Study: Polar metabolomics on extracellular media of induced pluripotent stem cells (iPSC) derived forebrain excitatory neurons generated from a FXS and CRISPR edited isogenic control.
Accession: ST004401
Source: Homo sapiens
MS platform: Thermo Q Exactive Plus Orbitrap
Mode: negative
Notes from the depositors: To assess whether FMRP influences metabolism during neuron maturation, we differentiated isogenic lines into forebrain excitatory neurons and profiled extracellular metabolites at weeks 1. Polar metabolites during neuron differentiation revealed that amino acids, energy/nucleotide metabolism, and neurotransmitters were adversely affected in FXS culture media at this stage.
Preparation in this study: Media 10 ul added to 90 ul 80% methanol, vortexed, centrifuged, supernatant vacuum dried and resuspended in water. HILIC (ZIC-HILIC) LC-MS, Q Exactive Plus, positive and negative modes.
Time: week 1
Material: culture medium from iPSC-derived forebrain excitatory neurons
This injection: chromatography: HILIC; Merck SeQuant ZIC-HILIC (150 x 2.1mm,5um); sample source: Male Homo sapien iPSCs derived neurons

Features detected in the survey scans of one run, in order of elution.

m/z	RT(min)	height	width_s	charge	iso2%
242.176	2.35	1.6e5	7	-	-
110.023	2.35	1.5e5	216	-	-
176.046	2.35	1.5e5	30	-	-
221.104	2.35	1.4e5	7	-	-
170.046	2.35	1.2e5	27	-	-
108.032	2.35	1.1e5	26	-	-
214.109	2.35	9.2e4	16	-	-
164.065	2.35	8.5e4	37	-	-
76.987	2.35	8.3e4	14	-	-
219.088	2.35	7.7e4	14	-	-
96.044	2.35	7.2e4	14	-	-
215.068	2.35	6.8e4	26	-	-
152.001	2.35	6.5e4	13	-	-
231.088	2.35	6.2e4	20	-	-
131.060	2.35	6.0e4	13	-	-
242.068	2.35	5.8e4	7	-	-
166.017	2.35	5.5e4	9	-	-
256.095	2.35	4.8e4	6	-	-
270.100	2.35	3.3e4	19	-	-
137.071	2.38	7.5e4	88	-	-
102.055	2.38	7.3e4	63	-	-
151.039	2.38	5.9e4	17	-	-
143.070	2.38	5.9e4	10	-	-
301.121	2.38	4.9e4	10	-	-
185.111	2.40	9.1e4	208	-	-
139.061	2.40	5.8e4	14	-	-
153.066	2.40	5.4e4	13	-	-
229.108	2.41	3.7e4	13	-	-
397.832	2.41	3.6e4	7	-	-
243.171	2.41	3.2e4	7	-	-
498.013	2.43	2.3e5	7	1	-
100.039	2.43	2.2e5	80	-	-
350.027	2.43	9.4e4	9	-	-
78.957	2.43	9.2e4	7	-	-
185.027	2.43	8.0e4	7	-	-
100.984	2.43	5.5e4	10	-	-
127.075	2.43	5.1e4	9	-	-
255.088	2.43	4.0e4	9	-	-
185.046	2.45	1.4e5	29	-	-
115.029	2.45	1.4e5	29	-	-
177.041	2.45	1.3e5	19	-	-
213.078	2.45	1.3e5	125	-	-
172.051	2.45	1.3e5	30	-	-
171.102	2.45	1.0e5	23	-	-
187.098	2.45	8.6e4	36	-	-
122.054	2.45	7.8e4	62	-	-
197.057	2.45	7.7e4	22	-	-
207.088	2.45	7.6e4	27	-	-
176.065	2.45	7.4e4	6	-	-
126.019	2.45	7.2e4	10	-	-
239.068	2.45	7.0e4	13	-	-
264.147	2.45	6.8e4	6	-	-
217.084	2.45	6.5e4	14	-	-
141.020	2.45	6.3e4	16	-	-
163.070	2.45	6.2e4	13	-	-
141.030	2.45	6.0e4	14	-	-
79.956	2.45	5.9e4	20	-	-
271.095	2.45	5.8e4	7	-	-
188.082	2.45	5.7e4	14	-	-
125.071	2.45	5.6e4	13	-	-
182.056	2.45	5.4e4	11	-	-
168.049	2.45	5.0e4	7	-	-
280.132	2.45	5.0e4	7	-	-
281.116	2.45	4.9e4	15	-	-
294.111	2.45	4.4e4	20	-	-
228.052	2.45	3.8e4	7	-	-
335.138	2.45	3.3e4	7	-	-
273.125	2.45	2.3e5	5	1	-
458.145	2.45	9.5e4	9	1	-
482.069	2.45	7.6e4	8	-	-
466.114	2.45	4.3e4	7	-	-
186.113	2.47	2.4e5	6	-	-
215.093	2.47	1.1e5	53	-	-
227.105	2.47	1.1e5	13	-	-
85.065	2.47	1.0e5	9	-	-
154.086	2.47	8.9e4	29	-	-
264.100	2.47	8.4e4	26	-	-
189.089	2.47	7.4e4	17	-	-
215.057	2.47	7.3e4	10	-	-
199.098	2.47	6.6e4	24	-	-
157.086	2.47	5.7e4	11	-	-
271.131	2.47	4.0e4	10	-	-
306.111	2.47	3.9e4	4	-	-
93.027	2.47	3.9e4	7	-	-
269.079	2.47	3.9e4	9	-	-
263.105	2.47	3.5e4	14	-	-
245.079	2.47	3.3e4	9	-	-
385.051	2.47	3.2e4	3	-	-
337.116	2.48	4.3e4	7	-	-
218.082	2.50	2.8e5	6	-	-
242.566	2.50	2.7e5	5	2	-
236.093	2.50	9.5e4	6	-	-
202.109	2.50	7.6e4	10	-	-
93.019	2.50	5.5e4	19	-	-
229.156	2.50	4.5e4	4	-	-
118.898	2.52	1.0e5	13	-	-
164.057	2.52	4.9e4	7	-	-
256.120	2.52	4.5e4	10	-	-
94.037	2.52	3.9e4	7	-	-
126.055	2.52	3.6e4	11	-	-
292.132	2.52	3.5e4	16	-	-
281.108	2.53	1.0e5	6	-	-
116.902	2.55	1.0e5	6	-	-
163.896	2.55	9.9e4	11	-	-
116.910	2.55	8.3e4	9	-	-
128.071	2.55	7.4e4	19	-	-
163.112	2.55	6.2e4	13	-	-
174.086	2.55	5.4e4	9	-	-
153.041	2.55	4.9e4	7	-	-
117.055	2.55	4.1e4	6	-	-
222.078	2.57	8.0e4	19	-	-
168.041	2.57	6.0e4	29	-	-
116.034	2.57	5.8e4	9	-	-
148.070	2.57	5.3e4	9	-	-
124.039	2.57	4.6e4	17	-	-
163.070	2.57	3.9e4	6	-	-
166.887	2.59	1.7e5	11	-	-
226.891	2.59	1.2e5	13	-	-
867.225	2.59	1.1e5	6	-	-
150.041	2.59	4.5e4	6	-	-
559.991	2.60	3.5e4	9	-	-
123.044	2.62	1.1e5	124	-	-
168.049	2.62	5.6e4	10	-	-
99.522	2.62	5.3e4	40	-	-
398.122	2.62	6.5e4	7	-	-
398.060	2.64	2.1e5	46	-	-
398.066	2.64	2.0e5	42	-	-
219.088	2.64	7.6e4	36	-	-
819.165	2.64	7.6e4	44	-	-
88.577	2.64	5.8e4	6	-	-
499.015	2.67	1.1e5	47	1	-
162.041	2.67	5.1e4	32	-	-
208.062	2.67	5.0e4	11	-	-
276.101	2.67	4.7e4	4	-	-
139.061	2.67	4.7e4	7	-	-
204.052	2.67	4.4e4	17	-	-
273.111	2.67	4.2e4	17	-	-
398.343	2.67	4.0e4	36	-	-
250.109	2.67	3.8e4	20	-	-
103.029	2.67	3.7e4	6	-	-
175.098	2.67	3.6e4	9	-	-
397.834	2.67	4.3e4	8	-	-
579.129	2.67	3.7e4	11	1	-
198.539	2.69	5.2e4	22	-	-
151.039	2.71	7.0e4	13	-	-
78.956	2.71	4.6e4	11	-	-
153.066	2.71	4.5e4	9	-	-
168.077	2.71	4.0e4	7	-	-
99.055	2.71	3.7e4	7	-	-
136.998	2.71	3.3e4	9	-	-
372.063	2.72	3.2e4	19	-	-
140.950	2.74	2.2e5	14	-	-
92.013	2.74	6.0e4	9	-	-
104.974	2.74	5.8e4	13	-	-
90.970	2.74	5.7e4	37	-	-
182.056	2.74	5.1e4	7	-	-
206.068	2.74	4.9e4	7	-	-
124.059	2.74	4.6e4	6	-	-
83.032	2.74	4.6e4	13	-	-
120.032	2.74	4.5e4	11	-	-
202.109	2.74	4.1e4	6	-	-
214.092	2.74	3.9e4	9	-	-
171.030	2.74	3.8e4	7	-	-
398.169	2.74	3.5e4	10	-	-
186.041	2.76	6.4e4	7	-	-
398.014	2.76	4.5e4	7	-	-
147.075	2.76	3.7e4	7	-	-
142.948	2.78	1.6e5	14	-	-
371.060	2.78	1.4e5	14	-	-
106.036	2.78	6.6e4	13	-	-
72.992	2.78	5.0e4	9	-	-
399.126	2.79	7.8e4	22	-	-
249.023	2.79	7.4e4	11	-	-
361.065	2.79	4.6e4	26	-	-
398.045	2.79	3.6e4	23	-	-
184.097	2.81	1.3e5	43	-	-
609.175	2.81	7.2e4	62	-	-
194.905	2.81	5.1e4	10	-	-
215.068	2.81	4.7e4	7	-	-
100.984	2.81	4.6e4	9	-	-
180.041	2.81	4.5e4	13	-	-
165.018	2.81	4.4e4	13	-	-
164.020	2.81	4.2e4	6	-	-
126.055	2.81	3.8e4	6	-	-
91.021	2.83	1.7e5	46	-	-
735.228	2.83	9.2e4	22	-	-
421.073	2.83	6.8e4	55	-	-
143.070	2.83	6.5e4	23	-	-
137.939	2.83	5.8e4	56	-	-
93.027	2.83	4.4e4	11	-	-
88.047	2.83	3.9e4	17	-	-
145.059	2.83	3.6e4	13	-	-
71.012	2.83	3.2e4	11	-	-
336.132	2.84	9.7e4	26	1	10
120.995	2.86	2.4e5	97	-	-
106.036	2.86	7.8e4	14	-	-
119.975	2.86	5.3e4	6	-	-
211.097	2.86	5.2e4	22	-	-
163.070	2.86	4.9e4	6	-	-
78.956	2.86	4.4e4	9	-	-
220.101	2.86	3.5e4	3	-	-
398.109	2.86	1.1e5	26	-	-
398.122	2.86	5.9e4	34	-	-
179.093	2.88	3.6e4	7	-	-
215.105	2.90	7.1e4	17	-	-
173.065	2.90	5.8e4	10	-	-
194.057	2.90	4.3e4	6	-	-
121.014	2.90	3.9e4	6	-	-
398.161	2.91	3.3e4	6	-	-
134.894	2.95	1.0e5	76	-	-
163.112	2.95	5.5e4	23	-	-
139.006	2.95	5.5e4	22	-	-
192.066	2.95	4.5e4	16	-	-
220.101	2.95	3.5e4	4	-	-
328.046	2.96	7.4e4	46	-	-
89.013	2.98	2.3e5	103	-	-
211.073	2.98	2.0e5	125	-	-
115.014	2.98	1.9e5	7	-	-
104.024	2.98	1.8e5	49	-	-
214.109	2.98	9.2e4	32	-	-
126.018	2.98	8.9e4	30	-	-
112.050	2.98	8.6e4	13	-	-
121.003	2.98	8.2e4	10	-	-
182.963	2.98	8.1e4	204	-	-
123.066	2.98	8.1e4	39	-	-
176.093	2.98	8.0e4	32	-	-
207.088	2.98	7.9e4	7	-	-
155.045	2.98	7.8e4	27	-	-
195.067	2.98	7.8e4	19	-	-
151.070	2.98	7.3e4	42	-	-
84.044	2.98	7.3e4	14	-	-
123.038	2.98	7.1e4	6	-	-
148.070	2.98	7.0e4	26	-	-
72.992	2.98	6.5e4	6	-	-
107.060	2.98	6.2e4	11	-	-
231.100	2.98	6.2e4	7	-	-
112.003	2.98	6.1e4	14	-	-
208.062	2.98	5.8e4	13	-	-
127.014	2.98	5.4e4	7	-	-
186.067	2.98	5.4e4	13	-	-
141.030	2.98	5.4e4	23	-	-
124.014	2.98	5.3e4	16	-	-
140.107	2.98	4.8e4	9	-	-
124.039	2.98	4.5e4	24	-	-
99.055	2.98	4.4e4	7	-	-
85.039	2.98	4.1e4	6	-	-
228.052	2.98	4.0e4	11	-	-
228.100	2.98	3.8e4	4	-	-
85.003	2.98	3.5e4	6	-	-
91.012	2.98	3.4e4	6	-	-
106.980	3.00	1.4e5	148	-	-
97.003	3.00	1.2e5	33	-	-
76.987	3.00	1.0e5	13	-	-
73.016	3.00	8.8e4	33	-	-
227.093	3.00	7.4e4	16	-	-
139.061	3.00	7.0e4	13	-	-
125.071	3.00	6.7e4	39	-	-
164.065	3.00	6.2e4	17	-	-
164.057	3.00	5.6e4	11	-	-
171.030	3.00	5.2e4	13	-	-
175.025	3.00	5.0e4	17	-	-
107.031	3.00	4.7e4	16	-	-
168.049	3.00	4.6e4	16	-	-
134.059	3.00	4.4e4	10	-	-
198.041	3.00	4.2e4	7	-	-
157.086	3.00	4.1e4	9	-	-
398.006	3.00	3.9e4	9	-	-
241.072	3.00	3.9e4	23	-	-
164.021	3.00	3.8e4	13	-	-
232.120	3.00	3.3e4	7	-	-
98.948	3.02	9.9e4	7	-	-
71.012	3.02	5.4e4	7	-	-
469.133	3.03	1.6e5	3	-	-
124.062	3.05	1.1e5	16	-	-
136.990	3.05	4.7e4	11	-	-
297.244	3.05	3.4e4	45	-	-
117.020	3.10	2.4e5	6	-	-
129.018	3.10	1.1e5	141	-	-
149.082	3.10	8.4e4	115	-	-
106.043	3.10	8.1e4	32	-	-
131.060	3.10	6.9e4	27	-	-
133.991	3.10	6.1e4	11	-	-
186.041	3.10	6.0e4	66	-	-
145.059	3.10	5.3e4	14	-	-
192.088	3.10	5.0e4	6	-	-
149.071	3.10	4.9e4	23	-	-
150.041	3.10	4.1e4	7	-	-
174.030	3.10	3.8e4	6	-	-
398.130	3.10	3.3e4	10	-	-
180.041	3.12	4.7e4	11	-	-
398.045	3.12	3.3e4	7	-	-
397.830	3.12	3.4e4	10	-	-
96.044	3.14	7.6e4	42	-	-
136.998	3.14	4.8e4	22	-	-
79.956	3.17	1.8e5	10	-	-
126.030	3.17	7.4e4	40	-	-
217.084	3.17	6.9e4	11	-	-
166.017	3.17	6.4e4	11	-	-
143.070	3.17	4.9e4	11	-	-
157.086	3.17	4.2e4	6	-	-
93.019	3.19	7.8e4	47	-	-
137.007	3.19	6.9e4	16	-	-
534.107	3.22	2.1e5	13	-	-
168.049	3.22	4.5e4	14	-	-
472.151	3.22	3.9e4	16	-	-
110.071	3.24	4.8e4	14	-	-
152.082	3.24	4.8e4	7	-	-
167.045	3.24	4.5e4	6	-	-
99.055	3.24	4.4e4	13	-	-
103.998	3.24	3.8e4	6	-	-
535.111	3.24	5.3e4	13	-	-
752.144	3.26	2.1e5	14	-	-
136.014	3.26	1.5e5	26	-	-
100.998	3.26	1.1e5	16	-	-
106.036	3.26	9.2e4	7	-	-
189.096	3.26	5.6e4	9	-	-
127.014	3.26	5.1e4	6	-	-
257.240	3.27	3.2e4	6	-	-
138.019	3.29	9.3e4	83	-	-
176.522	3.29	8.3e4	7	-	-
126.055	3.29	5.7e4	30	-	-
72.008	3.29	5.6e4	66	-	-
128.885	3.29	4.8e4	7	-	-
155.035	3.31	2.4e5	76	-	-
169.051	3.31	2.1e5	102	-	-
229.084	3.31	1.8e5	4	-	-
135.019	3.31	1.7e5	78	-	-
197.083	3.31	1.4e5	52	-	-
128.927	3.31	1.4e5	13	-	-
180.077	3.31	1.2e5	73	-	-
172.051	3.31	1.1e5	78	-	-
240.089	3.31	1.1e5	33	-	-
212.057	3.31	1.0e5	82	-	-
187.081	3.31	1.0e5	42	-	-
227.068	3.31	9.7e4	6	-	-
189.089	3.31	9.7e4	27	-	-
219.088	3.31	9.0e4	6	-	-
215.068	3.31	8.4e4	26	-	-
238.085	3.31	7.6e4	5	-	-
181.051	3.31	7.3e4	11	-	-
148.070	3.31	7.2e4	10	-	-
170.071	3.31	6.9e4	17	-	-
241.120	3.31	6.7e4	11	-	-
199.081	3.31	6.2e4	37	-	-
242.566	3.31	5.9e4	17	-	-
258.100	3.31	5.8e4	13	-	-
128.925	3.31	5.8e4	9	-	-
256.084	3.31	5.7e4	6	-	-
84.044	3.31	5.6e4	7	-	-
174.086	3.31	5.6e4	13	-	-
171.102	3.31	5.4e4	27	-	-
179.093	3.31	5.2e4	13	-	-
221.104	3.31	5.0e4	7	-	-
267.111	3.31	4.9e4	4	-	-
265.085	3.31	4.8e4	11	-	-
280.132	3.31	4.6e4	11	-	-
367.028	3.31	4.4e4	16	-	-
128.979	3.31	4.1e4	6	-	-
229.109	3.31	3.9e4	4	-	-
225.077	3.31	3.9e4	17	-	-
564.137	3.31	3.6e4	17	-	-
262.085	3.31	3.4e4	4	-	-
277.096	3.31	3.4e4	4	-	-
176.020	3.34	2.9e5	16	-	-
83.948	3.34	1.4e5	14	-	-
187.098	3.34	7.3e4	26	-	-
141.029	3.34	6.6e4	20	-	-
215.057	3.34	6.5e4	118	-	-
201.041	3.34	5.9e4	65	-	-
129.045	3.34	5.7e4	35	-	-
93.027	3.34	5.5e4	14	-	-
151.039	3.34	5.2e4	9	-	-
173.065	3.34	4.9e4	7	-	-
107.031	3.34	4.7e4	6	-	-
194.056	3.34	4.5e4	10	-	-
224.057	3.34	4.4e4	13	-	-
369.043	3.34	4.1e4	13	-	-
317.127	3.34	3.3e4	4	-	-
232.120	3.34	3.3e4	7	-	-
321.122	3.34	3.1e4	4	-	-
352.041	3.36	1.0e5	20	-	-
398.122	3.36	3.1e4	4	-	-
126.941	3.38	1.2e5	9	-	-
158.081	3.38	6.3e4	17	-	-
258.135	3.38	4.1e4	26	-	-
313.098	3.38	3.9e4	13	-	-
375.031	3.41	1.0e5	20	-	-
72.992	3.41	8.7e4	23	-	-
122.024	3.41	7.6e4	183	-	-
168.041	3.41	6.8e4	23	-	-
460.062	3.41	6.6e4	66	-	-
217.084	3.41	6.4e4	30	-	-
149.071	3.41	6.3e4	13	-	-
76.987	3.41	6.2e4	9	-	-
109.051	3.41	6.1e4	9	-	-
145.059	3.41	5.8e4	9	-	-
117.055	3.41	5.5e4	27	-	-
163.070	3.41	5.3e4	9	-	-
162.041	3.41	5.0e4	25	-	-
192.088	3.41	4.7e4	14	-	-
